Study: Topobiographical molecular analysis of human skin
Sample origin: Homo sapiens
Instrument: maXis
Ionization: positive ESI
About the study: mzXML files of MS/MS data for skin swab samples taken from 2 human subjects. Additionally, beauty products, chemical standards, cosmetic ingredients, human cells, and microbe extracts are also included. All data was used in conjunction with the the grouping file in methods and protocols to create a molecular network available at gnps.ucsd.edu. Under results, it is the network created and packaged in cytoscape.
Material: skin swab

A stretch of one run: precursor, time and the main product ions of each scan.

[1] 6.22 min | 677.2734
over 33%: m/z 337.104, 365.134
8 to 33%: m/z 366.137, 381.123, 657.472, 674.504
up to 8%: m/z 99.058, 121.106, 163.084, 163.114, 243.241, 249.168, 295.127, 343.237, 344.155, 367.145, 372.220, 436.097, 455.201, 496.785, 502.081, 505.356, 518.980, 626.818, 644.775, 652.781, 656.459, 658.381

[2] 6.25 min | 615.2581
over 33%: m/z 337.104
8 to 33%: m/z 335.124, 338.112
up to 8%: m/z 91.054, 98.025, 131.083, 143.085, 165.085, 217.056, 255.243, 262.002, 275.152, 301.147, 309.189, 310.007, 313.271, 359.194, 359.270, 382.217, 386.043, 409.208, 423.224, 425.139, 495.054, 520.336, 597.463, 602.689, 612.427

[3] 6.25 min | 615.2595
over 33%: m/z 337.105
8 to 33%: m/z 131.079, 149.022, 227.203, 301.145, 337.230, 338.108, 437.197, 613.450
up to 8%: m/z 129.020, 186.026, 192.108, 229.018, 237.134, 273.183, 287.159, 313.001, 317.121, 336.147, 340.119, 340.726, 358.073, 377.185, 377.760, 377.907, 438.026, 540.048, 542.018

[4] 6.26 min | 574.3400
over 33%: m/z 149.023, 205.085, 279.158, 301.141
8 to 33%: m/z 150.027, 280.161, 437.209
up to 8%: m/z 121.029, 151.029, 206.093, 307.139, 437.706

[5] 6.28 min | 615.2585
over 33%: m/z 337.103
8 to 33%: m/z 227.199, 338.106, 597.426
up to 8%: m/z 127.109, 167.119, 191.098, 191.178, 207.976, 227.127, 235.063, 255.243, 273.143, 309.278, 328.193, 331.150, 335.122, 336.124, 339.111, 339.186, 342.162, 358.084, 359.289, 560.677, 582.321, 603.886, 612.461, 613.432

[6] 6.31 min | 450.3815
over 33%: m/z 145.122
8 to 33%: m/z 146.124, 149.058, 177.110, 217.180, 433.348
up to 8%: m/z 114.948, 133.085, 134.092, 151.107, 155.092, 163.073, 185.094, 236.174, 239.150, 241.224, 247.211, 253.167, 265.201, 274.170, 308.801, 351.221, 369.200, 371.227, 373.198, 397.681, 404.686, 415.265

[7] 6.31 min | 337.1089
over 33%: m/z 105.075, 151.097, 159.114, 169.195, 234.146, 254.250, 263.091, 293.048, 319.268

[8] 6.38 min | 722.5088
over 33%: m/z 722.504
8 to 33%: m/z 379.151, 705.477, 706.472
up to 8%: m/z 111.077, 121.067, 131.090, 132.094, 133.088, 135.079, 139.071, 148.075, 163.106, 177.103, 209.119, 221.137, 247.201, 287.196, 302.174, 318.260, 335.252, 336.252, 365.138, 379.284, 380.161, 413.181, 641.340, 719.037

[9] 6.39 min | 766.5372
over 33%: m/z 766.532
8 to 33%: m/z 91.054, 117.092, 121.064, 173.109, 177.107, 232.128, 242.157, 247.205, 265.120, 298.103, 339.157, 385.285, 401.222, 473.287, 637.360, 677.387, 749.498, 750.522
up to 8%: m/z 141.050, 223.067, 305.008, 335.254, 371.211, 622.228, 643.156

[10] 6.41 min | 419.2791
over 33%: m/z 419.277
8 to 33%: m/z 163.077
up to 8%: m/z 97.103, 120.089, 144.083, 158.964, 185.113, 188.098, 227.163, 239.145, 253.148, 259.056, 269.247, 299.172, 325.089, 329.188, 339.164, 352.399, 362.844, 397.166, 398.121, 399.169, 417.212

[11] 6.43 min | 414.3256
over 33%: m/z 271.152
8 to 33%: m/z 165.090, 205.105, 209.121, 272.160, 369.158, 397.298
up to 8%: m/z 102.948, 131.088, 148.077, 163.076, 166.940, 177.116, 183.110, 193.107, 197.992, 201.121, 206.928, 221.138, 227.132, 291.235, 309.213, 362.954, 376.216, 398.298, 399.293

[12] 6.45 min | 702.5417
over 33%: m/z 702.535
8 to 33%: m/z 177.118, 271.254, 353.215, 365.134, 685.503, 686.504, 700.527
up to 8%: m/z 141.087, 161.129, 163.079, 179.104, 215.019, 221.132, 230.157, 242.114, 289.181, 302.216, 321.125, 366.763, 385.235, 440.209, 465.276, 501.235, 511.890, 535.042, 651.756, 692.926

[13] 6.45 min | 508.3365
over 33%: m/z 429.318, 508.332
8 to 33%: m/z 171.065, 177.115, 205.068, 205.142, 273.176, 327.205, 342.847, 359.247, 408.339, 421.217, 430.322
up to 8%: m/z 133.086, 135.100, 199.090, 217.191, 263.207, 309.187, 407.345, 411.328, 417.748, 425.365, 467.790, 473.386, 482.287, 495.377, 498.817

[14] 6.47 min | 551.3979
over 33%: m/z 551.394
8 to 33%: m/z 133.087, 265.165, 276.155, 473.345, 542.879, 543.378, 544.381, 549.331, 549.887
up to 8%: m/z 155.102, 168.116, 192.009, 233.234, 295.684, 321.239, 352.279, 458.786, 477.348, 488.300, 497.299, 532.309, 540.741, 545.364, 545.866, 546.368, 548.397, 549.823

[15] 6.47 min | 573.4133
over 33%: m/z 570.455, 571.455, 571.901, 573.405
8 to 33%: m/z 102.066, 111.081, 115.108, 133.086, 177.116, 203.071, 235.072, 337.109, 395.286, 425.738, 472.292, 480.809, 545.332, 565.392, 571.214, 571.297, 571.349, 571.407
up to 8%: m/z 257.245, 276.723, 383.317, 436.105, 451.518, 538.329

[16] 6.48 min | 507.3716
over 33%: m/z 498.857, 499.358, 507.367
8 to 33%: m/z 102.065, 133.086, 177.110, 414.762, 424.358, 429.320, 430.318, 499.861, 501.333, 501.831, 505.016, 505.866
up to 8%: m/z 127.150, 175.098, 183.214, 199.122, 229.166, 254.142, 271.272, 295.709, 315.296, 317.714, 327.192, 417.244, 421.236

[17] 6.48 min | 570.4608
over 33%: m/z 553.430, 554.431, 568.442, 570.455
8 to 33%: m/z 95.085, 128.150, 133.086, 166.085, 177.111, 207.063, 227.245, 233.060, 243.160, 244.157, 262.140, 265.163, 271.265, 276.155, 283.170, 283.220, 291.226, 315.283, 350.193, 371.223, 425.225, 517.315, 551.419, 567.346

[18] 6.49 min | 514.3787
over 33%: m/z 505.864, 506.366, 514.377
8 to 33%: m/z 131.067, 221.141, 506.866, 508.336, 508.841, 512.326, 512.826
up to 8%: m/z 102.066, 177.114, 183.212, 185.825, 188.101, 205.096, 257.250, 356.134, 417.748, 461.830, 464.311, 499.350, 505.361, 509.339, 511.431, 511.863, 512.426

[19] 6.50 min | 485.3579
over 33%: m/z 476.842, 477.343, 485.354
8 to 33%: m/z 133.085, 177.112, 353.221, 384.239, 392.748, 395.220, 465.374, 477.845, 479.320, 479.820, 482.404, 483.410, 483.851
up to 8%: m/z 102.067, 188.107, 221.143, 257.241, 274.177, 276.157, 294.218, 295.691, 384.737, 466.379, 468.326, 480.323

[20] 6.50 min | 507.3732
over 33%: m/z 498.856, 499.352, 505.860, 507.368
8 to 33%: m/z 127.070, 135.096, 210.115, 221.140, 251.055, 271.263, 275.102, 291.029, 327.204, 384.245, 441.223, 443.196, 467.808, 481.854, 483.278, 497.359, 497.846, 499.853, 500.356, 501.335, 501.830, 505.313, 505.347, 505.808

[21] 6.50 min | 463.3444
over 33%: m/z 454.828, 455.329, 457.306, 457.807, 463.340
8 to 33%: m/z 133.086, 177.109, 243.154, 254.140, 257.244, 276.156, 298.167, 309.189, 362.222, 373.211, 429.309, 455.830, 458.310, 461.288, 461.838
up to 8%: m/z 102.064, 117.088, 155.102, 232.131, 289.160, 342.758, 370.737, 382.197

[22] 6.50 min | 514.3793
over 33%: m/z 505.869, 506.366, 514.375
8 to 33%: m/z 124.078, 133.086, 177.113, 207.060, 232.131, 257.194, 320.755, 327.210, 343.270, 387.216, 393.237, 406.247, 414.760, 441.720, 451.282, 496.401, 504.856, 506.497, 507.992, 508.337, 508.837, 509.338, 512.418, 512.813
up to 8%: m/z 129.038

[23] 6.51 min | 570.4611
over 33%: m/z 553.429, 570.456
8 to 33%: m/z 97.102, 133.086, 146.097, 177.110, 221.140, 233.069, 243.156, 265.165, 309.188, 315.282, 353.221, 371.229, 461.283, 481.702, 551.411, 554.432, 555.430, 568.436
up to 8%: m/z 117.098, 155.102, 178.110, 307.088, 357.232, 472.802, 548.308, 568.329

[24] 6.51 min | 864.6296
over 33%: m/z 864.624
8 to 33%: m/z 847.601
up to 8%: m/z 122.108, 133.086, 177.111, 178.117, 221.133, 249.039, 257.245, 265.175, 275.089, 301.273, 309.188, 310.189, 353.218, 363.249, 587.947, 619.299, 658.967, 679.432, 688.411, 763.961, 845.310, 848.599, 849.617, 861.616, 862.075, 862.623

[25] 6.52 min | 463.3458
over 33%: m/z 454.829, 455.328, 457.309, 461.840, 463.342
8 to 33%: m/z 133.084, 183.207, 221.139, 232.128, 254.142, 301.275, 317.707, 362.226, 370.739, 373.216, 411.796, 453.819, 455.831, 457.807, 458.307, 461.284
up to 8%: m/z 155.107, 274.173, 316.220, 370.220, 371.227, 418.321, 419.230

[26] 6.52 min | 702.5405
over 33%: m/z 702.537
8 to 33%: m/z 685.505
up to 8%: m/z 118.077, 133.086, 134.087, 175.095, 177.110, 184.989, 205.139, 221.132, 222.138, 233.074, 251.077, 255.977, 265.166, 272.270, 308.190, 309.188, 365.138, 462.099, 503.307, 510.406, 648.901, 653.447, 677.376, 686.511, 694.465, 700.518

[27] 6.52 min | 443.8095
over 33%: m/z 432.816, 435.294, 435.795, 443.804
8 to 33%: m/z 133.086, 177.112, 199.123, 243.149, 298.168, 340.208, 341.209, 349.215, 351.199, 351.701, 415.262, 433.313, 433.820, 436.295, 441.325, 441.833
up to 8%: m/z 134.085, 221.139, 257.251, 276.151, 289.162, 333.191, 375.203, 413.277

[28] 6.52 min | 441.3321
over 33%: m/z 432.816, 433.315, 435.293
8 to 33%: m/z 133.085, 177.110, 221.139, 254.143, 257.246, 340.208, 340.706, 348.723, 421.353, 422.351, 424.298, 433.814, 435.797, 438.377, 439.371, 439.819
up to 8%: m/z 113.131, 239.147, 294.208, 349.223, 351.203, 424.805, 432.321, 434.318, 438.159

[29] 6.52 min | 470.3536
over 33%: m/z 370.734, 461.835, 462.337, 468.382, 470.350
8 to 33%: m/z 133.086, 177.116, 188.101, 283.174, 297.245, 301.283, 331.164, 357.262, 362.223, 365.287, 371.240, 371.748, 373.207, 439.833, 451.365, 453.371, 462.835, 463.338, 464.313, 464.818, 468.295, 468.803, 468.846

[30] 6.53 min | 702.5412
over 33%: m/z 702.535
8 to 33%: m/z 685.507
up to 8%: m/z 124.122, 125.096, 133.086, 163.070, 177.117, 183.079, 213.884, 215.124, 220.152, 221.143, 223.147, 234.061, 271.263, 361.088, 365.141, 386.860, 427.155, 443.284, 503.308, 514.295, 521.570, 589.240, 640.652, 669.374, 686.510, 700.529

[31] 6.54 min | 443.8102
over 33%: m/z 340.721, 351.200, 433.320, 435.295, 435.794, 441.317, 442.310, 443.809
8 to 33%: m/z 155.102, 179.130, 180.113, 199.127, 232.125, 243.151, 254.152, 261.144, 276.157, 298.185, 315.171, 329.181, 338.732, 355.223, 421.915, 424.299, 429.068, 432.817, 436.299, 439.831

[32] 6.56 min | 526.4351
over 33%: m/z 327.201, 509.405, 510.405, 526.429
8 to 33%: m/z 111.118, 133.086, 177.112, 199.123, 221.139, 243.127, 245.140, 265.161, 315.290, 316.290, 328.205, 495.329, 507.382, 511.421, 524.422
up to 8%: m/z 190.039, 208.151, 250.809, 251.036, 290.724, 428.343, 437.264, 505.296, 508.401

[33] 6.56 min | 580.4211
over 33%: m/z 580.414
8 to 33%: m/z 133.085, 571.904, 577.418
up to 8%: m/z 102.069, 122.064, 175.108, 177.108, 209.024, 221.140, 246.227, 333.197, 339.230, 361.124, 365.150, 410.313, 459.205, 475.860, 480.810, 481.309, 490.284, 547.824, 570.217, 572.409, 572.911, 573.405, 578.293, 578.411

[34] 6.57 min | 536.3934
over 33%: m/z 527.874, 528.379, 536.389
8 to 33%: m/z 133.085, 528.878, 530.354
up to 8%: m/z 113.129, 117.090, 124.083, 166.088, 177.115, 221.142, 273.150, 287.145, 290.179, 315.164, 343.274, 413.290, 436.778, 437.277, 474.330, 493.944, 511.534, 516.280, 529.378, 530.860, 533.390

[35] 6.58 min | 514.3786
over 33%: m/z 505.862, 514.376
8 to 33%: m/z 133.085, 414.760, 506.364, 506.868, 508.340
up to 8%: m/z 102.066, 120.075, 177.111, 271.274, 284.903, 289.161, 323.231, 333.192, 343.259, 406.251, 406.754, 407.255, 415.263, 417.236, 419.231, 486.711, 508.836, 509.350, 512.248, 512.415, 512.650

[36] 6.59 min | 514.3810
over 33%: m/z 505.863, 512.414, 514.375
8 to 33%: m/z 133.086, 414.764, 495.391, 506.365, 506.865, 508.340, 508.838
up to 8%: m/z 102.066, 117.092, 177.113, 178.110, 199.127, 221.135, 257.250, 327.200, 333.185, 415.760, 417.235, 417.746, 495.718, 496.389, 497.392, 507.370, 509.340, 512.488

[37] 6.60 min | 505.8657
over 33%: m/z 133.085, 414.758, 505.861
8 to 33%: m/z 102.066, 177.113, 183.210, 221.136, 230.151, 261.848, 265.167, 271.256, 292.071, 298.158, 315.289, 327.199, 345.240, 365.131, 398.276, 406.250, 406.764, 407.248, 415.256, 415.758, 472.287, 479.248, 495.313, 497.848, 503.330

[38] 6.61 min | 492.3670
over 33%: m/z 392.748, 483.852, 484.352, 492.364
8 to 33%: m/z 102.070, 133.084, 327.202, 384.237, 393.245, 395.226, 395.726, 451.203, 484.859, 486.325, 486.831, 487.330
up to 8%: m/z 127.148, 134.086, 177.113, 221.138, 271.262, 276.156, 289.165, 301.216, 301.271, 331.176, 485.344, 489.365

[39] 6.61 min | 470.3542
over 33%: m/z 451.362, 461.834, 468.388, 470.350
8 to 33%: m/z 133.085, 370.735, 371.232, 452.366, 462.338, 462.841, 464.315, 464.817
up to 8%: m/z 166.090, 177.109, 221.134, 257.247, 283.173, 301.275, 362.222, 362.728, 373.211, 373.709, 413.199, 453.330, 453.366, 463.335, 465.318

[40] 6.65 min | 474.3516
over 33%: m/z 474.346
8 to 33%: m/z 128.152, 133.084, 142.062, 163.071, 177.111, 188.107, 210.118, 214.120, 254.142, 323.230, 373.213, 464.816, 472.800
up to 8%: m/z 102.069, 183.209, 197.106, 211.124, 230.145, 266.206, 275.184, 276.153, 279.708, 333.185, 362.731, 397.249, 454.336, 472.299

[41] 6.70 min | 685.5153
over 33%: m/z 133.085, 177.109, 221.137, 503.307, 685.511
8 to 33%: m/z 113.131, 162.888, 165.947, 183.210, 184.212, 222.142, 227.204, 265.166, 266.174, 271.263, 284.265, 309.187, 315.286, 328.402, 338.224, 341.273, 353.217, 376.868, 421.350, 441.264, 504.303, 619.443, 641.492

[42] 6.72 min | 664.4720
over 33%: m/z 664.469
8 to 33%: m/z 365.139
up to 8%: m/z 110.067, 177.137, 186.091, 276.155, 283.262, 284.859, 292.728, 325.201, 326.203, 337.108, 355.277, 366.140, 367.207, 479.305, 516.100, 550.316, 619.441, 654.413, 660.507, 661.516, 662.458, 662.519

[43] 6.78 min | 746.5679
over 33%: m/z 746.562
8 to 33%: m/z 729.533
up to 8%: m/z 103.039, 111.123, 133.086, 173.115, 177.112, 221.143, 265.167, 271.263, 283.175, 283.266, 315.283, 316.296, 351.206, 353.218, 397.242, 458.324, 484.573, 503.304, 547.382, 548.330, 636.753, 663.457, 685.517, 730.537, 731.545, 738.993

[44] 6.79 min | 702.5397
over 33%: m/z 702.537
8 to 33%: m/z 685.508, 686.510
up to 8%: m/z 133.086, 175.095, 177.111, 201.126, 221.138, 222.141, 265.167, 269.198, 271.257, 272.277, 279.978, 309.189, 315.289, 316.287, 327.200, 353.214, 356.273, 365.137, 371.230, 414.200, 415.244, 503.303, 504.310, 687.512, 697.917

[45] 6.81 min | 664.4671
over 33%: m/z 664.469
up to 8%: m/z 134.089, 186.083, 217.173, 221.132, 249.149, 271.264, 283.254, 283.291, 284.266, 294.820, 326.211, 332.174, 334.159, 339.109, 369.104, 374.217, 381.211, 460.280, 462.293, 481.248, 521.217, 644.494, 652.339, 660.500, 661.512, 662.120, 662.522

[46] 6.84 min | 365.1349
over 33%: m/z 365.135
up to 8%: m/z 165.075, 173.130, 180.958, 211.133, 243.102, 253.138, 281.253, 321.225, 325.199

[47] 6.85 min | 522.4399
over 33%: m/z 327.201, 509.404
8 to 33%: m/z 133.087, 145.121, 177.112, 217.181, 283.178
up to 8%: m/z 105.034, 105.065, 113.133, 125.065, 136.920, 183.209, 221.138, 227.241, 239.150, 240.153, 265.165, 271.263, 296.245, 309.186, 315.287, 383.181, 421.351, 465.393, 489.324, 491.394, 519.339

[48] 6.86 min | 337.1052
over 33%: m/z 337.104
8 to 33%: m/z 237.186
up to 8%: m/z 146.095, 149.058, 265.172, 304.140

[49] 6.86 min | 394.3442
over 33%: m/z 195.122
8 to 33%: m/z 133.086, 196.127, 377.325
up to 8%: m/z 113.131, 151.098, 378.327

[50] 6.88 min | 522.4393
over 33%: m/z 327.201, 509.404
8 to 33%: m/z 133.085, 145.119, 177.113, 183.210, 239.158
up to 8%: m/z 117.090, 149.129, 161.114, 204.160, 205.145, 209.151, 227.240, 233.179, 265.168, 276.148, 283.168, 289.241, 309.187, 315.288, 317.207, 349.230, 349.271, 388.261, 465.372, 479.288, 510.391

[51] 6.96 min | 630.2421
over 33%: m/z 630.236
8 to 33%: m/z 119.086, 161.897, 171.010, 177.114, 179.042, 179.099, 211.131, 238.008, 251.011, 261.108, 271.254, 287.843, 312.262, 319.169, 339.186, 409.149, 422.226, 531.777, 611.457, 620.443, 627.304, 627.394
